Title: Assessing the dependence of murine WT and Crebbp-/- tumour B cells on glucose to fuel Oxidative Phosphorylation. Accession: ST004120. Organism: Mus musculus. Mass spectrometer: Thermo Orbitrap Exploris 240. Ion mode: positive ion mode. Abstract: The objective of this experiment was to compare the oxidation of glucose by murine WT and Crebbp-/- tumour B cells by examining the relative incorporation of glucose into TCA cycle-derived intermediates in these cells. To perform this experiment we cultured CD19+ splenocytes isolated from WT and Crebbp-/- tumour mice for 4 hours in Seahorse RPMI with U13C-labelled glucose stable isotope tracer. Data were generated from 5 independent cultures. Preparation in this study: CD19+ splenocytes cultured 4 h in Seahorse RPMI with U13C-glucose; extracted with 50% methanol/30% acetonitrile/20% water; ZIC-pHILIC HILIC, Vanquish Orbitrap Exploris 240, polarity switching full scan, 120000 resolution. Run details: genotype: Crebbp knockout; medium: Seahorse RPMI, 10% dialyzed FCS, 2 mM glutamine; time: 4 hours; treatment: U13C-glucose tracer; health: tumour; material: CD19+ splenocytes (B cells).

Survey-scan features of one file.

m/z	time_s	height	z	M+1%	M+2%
110.071	1210	1.5e5	-	-	-
122.071	1210	1.4e5	-	-	-
97.076	1210	9.9e4	-	-	-
115.087	1210	8.9e4	-	-	-
86.080	1210	8.6e4	-	-	-
86.084	1210	8.2e4	-	-	-
140.082	1210	7.9e4	-	-	-
144.077	1210	6.8e4	-	-	-
84.056	1210	5.6e4	-	-	-
137.082	1210	5.1e4	-	-	-
215.094	1217	4.7e4	-	-	-
212.090	1218	9.8e4	-	-	-
125.082	1222	1.1e5	-	-	-
103.087	1223	8.2e5	-	-	-
98.071	1223	8.0e5	-	-	-
119.082	1223	5.8e5	-	-	-
124.087	1223	3.3e5	-	-	-
101.071	1223	2.3e5	-	-	-
110.071	1223	1.4e5	-	-	-
122.071	1223	1.3e5	-	-	-
87.055	1223	9.1e4	-	-	-
144.077	1223	8.0e4	-	-	-
76.039	1223	7.4e4	-	-	-
86.084	1223	7.1e4	-	-	-
84.056	1223	5.6e4	-	-	-
137.082	1223	5.1e4	-	-	-
98.071	1231	5.3e5	-	-	-
103.087	1231	5.4e5	-	-	-
119.082	1231	3.4e5	-	-	-
124.087	1231	2.2e5	-	-	-
101.071	1231	2.2e5	-	-	-
110.071	1231	1.1e5	-	-	-
125.082	1231	5.7e4	-	-	-
172.072	1231	5.6e4	-	-	-
86.084	1231	4.8e4	-	-	-
215.094	1233	5.4e4	-	-	-
195.123	1235	9.6e4	-	-	-
212.104	1237	7.8e4	-	-	-
212.088	1246	1.0e5	-	-	-
98.071	1248	2.5e5	-	-	-
215.094	1251	5.7e4	-	-	-
138.111	1251	5.3e4	-	-	-
119.082	1252	8.8e5	-	-	-
101.071	1252	3.4e5	-	-	-
144.077	1252	1.2e5	-	-	-
97.076	1252	1.1e5	-	-	-
87.055	1252	1.1e5	-	-	-
76.039	1252	9.8e4	-	-	-
172.072	1252	9.7e4	-	-	-
124.087	1254	5.9e5	-	-	-
110.071	1254	1.6e5	-	-	-
122.071	1254	1.3e5	-	-	-
137.107	1256	4.8e5	-	-	-
151.123	1256	2.0e5	1	11	-
215.094	1257	6.5e4	-	-	-
85.076	1262	7.4e5	-	-	-
103.087	1262	3.8e5	-	-	-
219.174	1262	2.0e5	1	16	-
215.094	1265	6.0e4	-	-	-
298.347	1267	9.0e4	-	-	-
95.061	1268	9.2e5	-	-	-
212.090	1269	1.2e5	-	-	-
194.085	1270	6.7e5	-	-	-
212.088	1274	1.4e5	-	-	-
175.133	1279	4.9e4	-	-	-
98.071	1280	5.5e5	-	-	-
124.087	1280	2.5e5	-	-	-
172.072	1280	7.3e4	-	-	-
103.087	1281	6.2e5	-	-	-
101.071	1281	2.0e5	-	-	-
97.076	1281	6.7e4	-	-	-
103.087	1288	4.9e5	-	-	-
172.072	1301	8.6e4	-	-	-
122.071	1303	8.5e4	-	-	-
98.071	1306	4.2e5	-	-	-
103.087	1307	7.8e5	-	-	-
101.071	1307	1.7e5	-	-	-
124.087	1307	1.6e5	-	-	-
97.076	1307	5.2e4	-	-	-
215.094	1311	7.4e4	-	-	-
98.071	1312	7.6e5	-	-	-
103.087	1312	4.9e5	-	-	-
124.087	1312	3.2e5	-	-	-
100.078	1314	5.2e4	-	-	-
103.087	1316	6.0e5	-	-	-
98.071	1316	3.6e5	-	-	-
101.071	1316	1.6e5	-	-	-
215.094	1318	7.1e4	-	-	-
172.072	1319	4.9e4	-	-	-
85.076	1323	5.8e5	-	-	-
103.087	1323	3.7e5	-	-	-
85.076	1327	9.7e5	-	-	-
103.087	1327	6.1e5	-	-	-
98.071	1327	2.5e5	-	-	-
122.097	1329	5.6e5	-	-	-
212.089	1332	1.6e5	-	-	-
194.085	1336	8.2e5	-	-	-
215.094	1336	7.3e4	-	-	-
212.089	1338	1.7e5	-	-	-
212.099	1339	4.5e5	-	-	-
85.076	1344	7.0e5	-	-	-
103.087	1344	4.7e5	-	-	-
98.071	1344	3.2e5	-	-	-
124.087	1344	1.1e5	-	-	-
213.101	1345	6.4e4	-	-	-
215.094	1346	7.9e4	-	-	-
85.076	1348	6.7e5	-	-	-
103.087	1348	4.5e5	-	-	-
98.071	1348	3.2e5	-	-	-
110.071	1348	6.5e4	-	-	-
140.082	1348	5.7e4	-	-	-
212.089	1350	1.8e5	-	-	-
195.123	1352	9.3e4	-	-	-
147.092	1355	9.7e5	-	-	-
194.085	1355	8.2e5	-	-	-
215.094	1356	8.5e4	-	-	-
194.085	1361	9.1e5	-	-	-
215.094	1362	9.9e4	-	-	-
194.085	1369	8.5e5	-	-	-
85.076	1369	3.0e5	-	-	-
103.087	1369	2.1e5	-	-	-
194.085	1376	8.7e5	-	-	-
85.076	1376	2.5e5	-	-	-
103.087	1376	1.9e5	-	-	-
